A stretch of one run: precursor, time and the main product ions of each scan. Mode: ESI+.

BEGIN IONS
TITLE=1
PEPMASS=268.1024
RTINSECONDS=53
88.112 999
136.062 550
143.114 232
148.987 224
152.054 622
156.103 311
179.049 297
185.064 138
193.102 232
199.998 246
239.158 384
244.063 282
244.983 166
245.067 188
249.071 181
265.157 253
266.016 246
268.104 543
END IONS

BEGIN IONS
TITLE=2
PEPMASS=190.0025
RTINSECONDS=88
84.960 448
105.960 319
113.947 327
115.968 310
121.972 207
125.988 594
130.974 267
131.952 388
133.046 448
143.999 999
144.993 276
155.111 258
161.966 370
162.004 250
171.990 422
172.954 336
172.975 344
173.153 396
END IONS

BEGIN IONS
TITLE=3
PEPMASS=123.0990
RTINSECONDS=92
79.018 180
79.051 170
81.965 85
83.019 204
91.031 426
105.002 294
105.070 999
105.936 180
106.072 180
108.127 52
END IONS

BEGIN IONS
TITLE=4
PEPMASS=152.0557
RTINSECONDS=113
87.951 22
90.976 156
91.055 156
92.907 256
100.991 148
106.991 174
107.967 191
110.020 113
110.037 226
111.041 91
125.011 204
132.945 174
133.935 139
133.970 178
134.002 143
134.993 135
146.029 100
152.058 999
END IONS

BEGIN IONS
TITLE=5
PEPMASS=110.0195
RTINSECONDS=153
77.997 315
79.016 385
87.003 897
88.000 157
90.009 440
90.041 126
96.011 488
97.007 464
98.014 511
98.874 142
98.907 205
98.967 197
99.015 999
100.010 354
100.139 118
101.073 228
105.017 346
110.023 779
END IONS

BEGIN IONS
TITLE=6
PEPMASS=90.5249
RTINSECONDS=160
79.020 362
82.021 322
88.010 268
88.023 999
88.997 252
END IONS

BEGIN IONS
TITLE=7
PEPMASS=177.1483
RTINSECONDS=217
97.986 306
101.094 999
117.952 418
126.098 224
131.970 408
140.960 245
150.012 387
154.963 367
159.142 285
164.091 51
174.958 51
END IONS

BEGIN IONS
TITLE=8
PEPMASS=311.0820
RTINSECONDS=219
96.047 80
108.044 132
130.156 85
131.163 80
151.050 83
156.013 195
156.076 505
157.016 114
157.084 101
173.063 100
193.047 80
194.093 85
196.043 98
229.076 114
245.098 141
276.108 80
293.069 114
311.082 999
END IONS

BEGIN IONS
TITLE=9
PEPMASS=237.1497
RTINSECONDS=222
122.056 118
123.972 147
125.140 151
138.065 199
147.064 37
156.887 107
177.092 100
180.052 122
191.014 184
197.055 122
211.041 29
213.076 63
215.784 33
215.919 136
217.048 136
219.969 155
230.089 114
237.149 999
END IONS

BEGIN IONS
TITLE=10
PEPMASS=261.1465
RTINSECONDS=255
107.087 88
121.107 631
165.101 421
173.100 614
186.067 789
198.050 719
198.187 999
206.156 368
206.991 438
207.161 648
209.041 946
217.101 631
228.193 666
232.087 456
234.066 754
247.092 386
261.143 876
END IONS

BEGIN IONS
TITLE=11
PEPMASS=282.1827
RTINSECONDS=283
105.078 170
126.027 198
127.107 151
150.981 123
167.064 131
170.049 186
170.092 127
174.099 147
203.138 155
211.102 143
212.100 266
212.136 143
222.119 159
258.089 186
260.121 182
265.135 135
280.183 321
282.182 999
END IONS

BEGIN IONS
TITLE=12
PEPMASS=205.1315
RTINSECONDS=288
97.992 202
105.074 50
121.063 174
122.870 99
139.043 138
140.116 202
146.103 191
163.963 81
176.088 99
178.119 220
179.044 113
179.130 32
183.060 156
185.075 113
187.112 85
201.012 181
203.064 106
205.131 999
END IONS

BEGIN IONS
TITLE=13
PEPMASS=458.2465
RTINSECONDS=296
163.030 55
189.026 52
209.026 51
241.109 55
284.144 51
321.207 53
327.193 69
355.185 488
356.189 203
357.186 58
371.176 55
400.170 61
402.049 53
414.258 497
415.260 134
438.195 56
456.273 54
458.247 999
END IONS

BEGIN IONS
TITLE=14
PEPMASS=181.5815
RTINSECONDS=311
97.963 192
97.977 545
108.027 404
115.961 192
116.000 434
117.959 464
121.052 232
141.959 293
149.845 50
151.038 323
156.136 999
159.972 717
160.056 585
162.115 50
175.018 50
177.979 323
179.796 50
END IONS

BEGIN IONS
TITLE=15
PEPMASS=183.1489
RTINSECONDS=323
97.972 277
116.976 254
126.961 175
132.963 164
141.154 147
141.958 344
143.855 243
144.029 135
148.963 192
156.140 288
156.186 305
159.965 226
160.985 186
161.973 175
183.152 999
END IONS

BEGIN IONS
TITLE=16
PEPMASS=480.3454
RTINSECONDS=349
91.068 16
104.107 274
105.110 58
124.998 55
166.057 16
184.073 110
245.117 15
257.114 15
258.109 16
349.155 12
462.331 15
480.347 999
END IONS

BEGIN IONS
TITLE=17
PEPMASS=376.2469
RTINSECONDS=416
160.111 199
181.067 219
182.114 328
190.091 209
190.152 164
195.121 189
204.105 219
215.121 179
216.143 268
257.124 214
264.123 378
273.146 194
280.293 204
301.209 189
309.233 164
316.227 348
329.243 204
376.247 999
END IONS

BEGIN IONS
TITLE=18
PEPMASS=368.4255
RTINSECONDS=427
107.077 191
123.120 159
128.057 236
134.091 141
183.125 200
191.143 145
202.966 145
248.310 272
251.147 136
256.319 209
272.181 186
281.207 200
294.225 173
307.213 150
308.130 186
324.352 168
366.315 154
368.425 999
END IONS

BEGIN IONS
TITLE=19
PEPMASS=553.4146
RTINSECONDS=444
145.103 165
216.097 142
244.200 171
261.237 139
295.226 160
296.225 145
308.165 131
326.256 151
365.296 999
371.225 139
456.306 186
464.301 142
520.380 136
523.407 163
525.276 174
551.348 171
551.396 276
553.410 688
END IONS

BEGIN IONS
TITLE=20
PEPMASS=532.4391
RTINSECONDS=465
123.084 288
143.015 945
161.023 207
187.124 198
223.089 292
262.259 243
303.267 225
310.876 198
329.216 999
330.222 198
345.238 203
345.327 270
348.246 211
363.173 248
430.348 315
515.406 585
528.215 274
530.442 207
END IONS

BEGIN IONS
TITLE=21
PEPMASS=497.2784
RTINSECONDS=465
158.959 245
165.119 245
181.123 258
190.121 302
192.143 289
208.134 346
231.152 245
234.121 283
236.129 741
254.140 465
283.181 251
310.209 509
357.238 502
408.328 258
441.221 308
469.301 402
494.419 289
497.283 999
END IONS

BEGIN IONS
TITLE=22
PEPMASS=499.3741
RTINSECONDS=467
135.111 442
179.102 515
187.069 536
190.117 715
205.098 505
209.113 452
234.124 557
236.126 599
250.011 421
252.118 515
254.141 484
280.211 641
284.179 547
294.126 557
310.198 999
366.040 421
405.202 421
497.280 726
END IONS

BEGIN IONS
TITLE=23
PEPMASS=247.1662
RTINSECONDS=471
91.051 130
107.965 173
123.073 112
124.086 999
124.130 166
124.999 180
125.088 252
148.083 213
157.099 119
165.109 206
166.112 137
189.110 166
190.096 119
205.095 159
205.132 126
206.134 148
231.104 123
247.169 314
END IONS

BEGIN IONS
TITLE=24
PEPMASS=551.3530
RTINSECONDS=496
167.072 130
176.151 107
185.081 347
239.143 147
282.108 112
282.181 107
313.174 105
332.085 105
333.335 147
351.272 142
385.284 110
418.311 107
429.354 105
465.355 105
493.308 122
496.396 112
549.341 183
551.359 999
END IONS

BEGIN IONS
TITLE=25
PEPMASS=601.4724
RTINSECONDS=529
214.993 317
230.183 208
244.213 234
267.010 234
274.159 265
290.190 297
295.129 270
301.096 219
309.215 317
320.186 297
331.223 213
385.349 208
519.513 291
530.369 208
599.324 765
599.431 219
599.506 489
601.467 999
END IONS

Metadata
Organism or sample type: Montipora capitata
MS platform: maXis
Method: positive mode LC-MS, maXis
Title: Waiopae Positive LCMS profile
MassIVE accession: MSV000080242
